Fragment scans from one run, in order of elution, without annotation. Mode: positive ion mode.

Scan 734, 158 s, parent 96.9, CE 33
95.9[74.8]
96.9[100.0]

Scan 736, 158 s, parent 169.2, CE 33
150.2[5.8]
151.1[100.0]
152.1[7.3]

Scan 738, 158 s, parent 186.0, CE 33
109.9[100.0]
110.9[6.4]
139.0[3.7]
156.9[6.9]
167.0[46.9]
168.0[8.6]
169.1[2.9]

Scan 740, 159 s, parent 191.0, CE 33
118.1[2.8]
130.1[8.4]
133.9[2.3]
135.0[4.4]
137.1[2.3]
144.1[7.2]
148.0[7.6]
149.1[2.8]
154.4[4.3]
158.2[5.0]
158.8[4.7]
160.3[3.6]
161.1[18.6]
162.1[7.3]
172.0[41.9]
172.9[100.0]
173.9[24.2]

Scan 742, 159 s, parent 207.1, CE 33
87.6[6.9]
102.2[5.5]
121.8[7.2]
130.1[23.3]
134.1[8.6]
136.2[8.5]
146.2[7.2]
147.1[6.9]
149.1[10.0]
150.0[13.3]
151.1[11.6]
160.2[8.0]
161.2[6.7]
163.0[9.3]
165.0[26.8]
170.2[16.9]
171.2[13.1]
173.9[82.2]
175.1[11.0]
176.2[19.6]
177.3[6.0]
178.1[10.2]
187.3[10.5]
188.2[57.6]
189.2[100.0]
190.2[19.9]
192.0[17.6]
207.0[11.3]

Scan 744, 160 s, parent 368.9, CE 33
109.9[4.6]
185.1[100.0]

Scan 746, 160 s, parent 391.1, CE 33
207.1[100.0]

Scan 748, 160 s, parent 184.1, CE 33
108.9[11.2]
109.8[100.0]
156.8[2.8]
166.0[5.1]
167.0[36.1]

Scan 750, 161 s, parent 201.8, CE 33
83.9[5.3]
102.0[29.1]
113.0[4.3]
123.9[4.8]
124.8[6.8]
126.9[10.8]
128.8[10.9]
145.1[34.5]
146.0[5.5]
146.9[4.7]
149.8[4.6]
155.1[25.1]
156.1[12.2]
159.1[13.0]
162.5[4.3]
165.1[4.9]
166.3[7.1]
167.2[8.0]
168.9[26.3]
170.0[4.6]
173.1[29.7]
173.9[10.2]
175.1[5.6]
183.0[100.0]
184.0[71.7]
185.1[92.9]
186.0[5.9]
201.5[9.1]

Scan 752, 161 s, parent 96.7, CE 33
95.9[91.4]
96.9[100.0]

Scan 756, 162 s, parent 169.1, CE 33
141.1[8.0]
150.0[26.9]
151.0[100.0]
151.9[4.1]

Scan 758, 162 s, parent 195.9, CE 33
163.9[100.0]
177.0[2.7]
178.0[2.7]
179.1[2.2]
181.7[4.3]

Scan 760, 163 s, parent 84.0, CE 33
83.1[3.7]
83.9[100.0]

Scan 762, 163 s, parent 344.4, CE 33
327.2[100.0]

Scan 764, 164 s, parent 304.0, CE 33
199.1[20.5]
271.1[5.3]
272.0[3.8]
285.1[5.6]
285.9[2.4]
286.8[100.0]

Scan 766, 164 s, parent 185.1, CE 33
109.1[8.3]
110.1[100.0]
138.1[3.0]
139.0[5.4]
149.0[3.1]
151.8[3.5]
152.9[3.8]
156.2[2.5]
157.1[7.9]
166.0[12.2]
167.1[70.0]
168.0[7.4]

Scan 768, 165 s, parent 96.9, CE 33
95.9[79.2]
96.8[100.0]

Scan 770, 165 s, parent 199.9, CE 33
154.0[100.0]
183.0[9.4]

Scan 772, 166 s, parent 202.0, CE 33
154.1[7.0]
154.9[25.8]
155.9[100.0]
184.1[3.5]
185.0[10.9]

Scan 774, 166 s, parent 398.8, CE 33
154.0[13.0]
200.1[100.0]

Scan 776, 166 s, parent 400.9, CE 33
154.1[11.1]
155.0[4.7]
200.0[100.0]
201.2[85.0]
202.1[11.7]
270.3[2.1]
288.3[2.3]

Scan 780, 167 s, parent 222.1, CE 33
83.9[10.0]
132.9[2.9]
138.0[3.6]
151.2[2.2]
158.0[2.3]
159.1[3.6]
160.9[7.3]
162.0[2.3]
163.0[6.8]
164.9[5.1]
175.0[7.2]
176.1[4.8]
177.1[8.9]
178.2[11.7]
179.3[7.1]
180.4[3.0]
185.2[3.3]
187.1[3.0]
189.2[4.5]
190.1[9.3]
193.4[3.7]
194.2[3.9]
203.2[23.5]
204.2[100.0]
205.2[23.0]
206.0[2.9]
207.0[5.6]
207.9[2.8]

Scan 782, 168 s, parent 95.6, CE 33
95.0[84.8]
96.0[100.0]

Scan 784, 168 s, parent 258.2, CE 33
240.2[100.0]
241.2[15.2]

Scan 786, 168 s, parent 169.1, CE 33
137.0[3.4]
140.0[2.0]
141.0[19.7]
150.1[45.2]
151.1[100.0]
152.0[84.5]

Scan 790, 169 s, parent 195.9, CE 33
163.2[14.6]
163.9[100.0]
177.1[5.0]
178.0[5.3]
179.1[3.2]
181.7[5.5]

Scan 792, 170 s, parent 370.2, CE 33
177.0[3.7]
335.2[100.0]
352.9[6.2]

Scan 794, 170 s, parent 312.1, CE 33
163.0[6.1]
294.9[100.0]

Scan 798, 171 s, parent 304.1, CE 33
199.0[21.0]
285.3[4.9]
286.8[100.0]

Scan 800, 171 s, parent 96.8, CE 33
68.9[0.9]
96.9[100.0]

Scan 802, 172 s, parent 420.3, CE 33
126.9[4.6]
133.0[7.5]
145.1[11.8]
157.1[3.7]
160.9[2.1]
163.1[8.9]
171.2[2.2]
174.9[5.5]
187.0[5.4]
199.1[3.8]
205.2[12.4]
216.5[3.5]
217.2[13.0]
223.0[5.1]
235.0[5.3]
240.9[15.5]
252.9[16.3]
259.0[51.8]
270.9[28.6]
277.0[17.3]
288.1[6.6]
294.4[17.3]
295.1[100.0]
384.9[3.7]
402.6[5.8]

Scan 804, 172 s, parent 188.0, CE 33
155.9[2.3]
171.0[100.0]

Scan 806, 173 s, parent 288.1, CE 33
160.8[9.6]
171.0[2.8]
180.2[9.1]
199.2[2.1]
217.0[12.6]
235.1[20.3]
252.4[20.2]
253.0[95.9]
269.6[4.2]
270.4[22.6]
271.0[100.0]

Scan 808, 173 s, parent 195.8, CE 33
163.8[100.0]
177.0[3.8]
178.0[3.4]
179.0[2.0]
181.8[3.8]

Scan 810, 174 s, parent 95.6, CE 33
94.9[52.6]
95.9[100.0]

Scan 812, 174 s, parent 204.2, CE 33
185.0[3.0]
186.3[12.4]
187.0[100.0]

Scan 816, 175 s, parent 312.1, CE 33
144.9[2.1]
163.0[8.5]
295.0[100.0]

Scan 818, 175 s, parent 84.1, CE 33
82.9[2.4]
83.9[100.0]

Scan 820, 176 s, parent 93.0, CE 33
60.9[14.4]
73.9[2.5]
92.8[100.0]

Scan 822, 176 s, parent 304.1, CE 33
111.1[2.7]
198.7[4.2]
199.3[23.9]
241.3[2.2]
271.1[2.4]
272.1[2.6]
285.2[5.9]
286.4[56.4]
287.1[100.0]

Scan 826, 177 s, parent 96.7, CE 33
95.9[100.0]
97.0[98.2]

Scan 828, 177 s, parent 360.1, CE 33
149.0[28.4]
163.0[26.4]
180.9[100.0]
197.2[3.5]
198.0[3.8]
341.4[2.0]

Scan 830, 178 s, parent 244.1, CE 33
198.1[100.0]
199.0[4.1]
227.0[10.5]

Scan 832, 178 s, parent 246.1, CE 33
198.0[2.1]
199.0[9.5]
200.0[100.0]
201.0[7.7]
229.0[9.6]

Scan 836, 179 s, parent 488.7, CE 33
197.9[18.7]
199.0[3.0]
200.0[9.6]
244.0[100.0]
244.9[21.9]
245.9[47.2]

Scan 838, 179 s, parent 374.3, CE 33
131.8[6.6]
185.0[40.6]
212.0[81.2]
213.1[20.7]
225.2[4.7]
230.1[3.3]
242.6[3.1]
243.3[6.1]
246.0[6.6]
253.0[8.3]
261.6[4.4]
293.6[3.4]
313.3[3.5]
315.2[4.8]
317.4[4.6]
328.3[12.9]
329.1[13.9]
338.4[5.4]
340.9[17.9]
342.4[21.6]
343.0[90.3]
347.2[3.8]
355.5[6.4]
356.3[44.1]
357.2[21.9]
358.4[4.6]
359.1[12.9]
360.8[100.0]

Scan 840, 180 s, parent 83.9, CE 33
83.0[3.5]
83.9[100.0]

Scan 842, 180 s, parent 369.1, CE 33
130.1[2.9]
172.0[3.9]
190.1[100.0]
281.2[2.2]
351.9[5.1]

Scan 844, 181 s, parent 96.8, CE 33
78.9[0.7]
96.9[100.0]

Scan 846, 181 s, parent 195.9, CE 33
150.1[6.4]
163.2[4.0]
164.0[31.6]
177.9[100.0]

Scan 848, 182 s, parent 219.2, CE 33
118.0[3.8]
121.0[2.7]
130.9[3.6]
135.2[3.3]
137.1[2.7]
142.0[7.5]
143.1[2.8]
149.1[3.0]
155.0[2.7]
156.1[3.1]
159.2[6.4]
171.4[4.4]
172.8[5.7]
174.1[6.8]
175.2[3.8]
176.0[3.1]
177.1[8.7]
182.9[27.1]
184.0[7.3]
186.0[7.4]
186.9[6.5]
190.1[5.3]
191.1[7.1]
200.0[37.3]
201.0[100.0]
202.1[22.4]
203.0[12.6]
204.1[2.9]

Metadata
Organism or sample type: Nicotiana tabacum
Strain: White Burley
Method: LC-MS positive ion mode, Thermo LTQ
Material: leaf
Study: M-CMV infected Nicotiana tabacum
Repository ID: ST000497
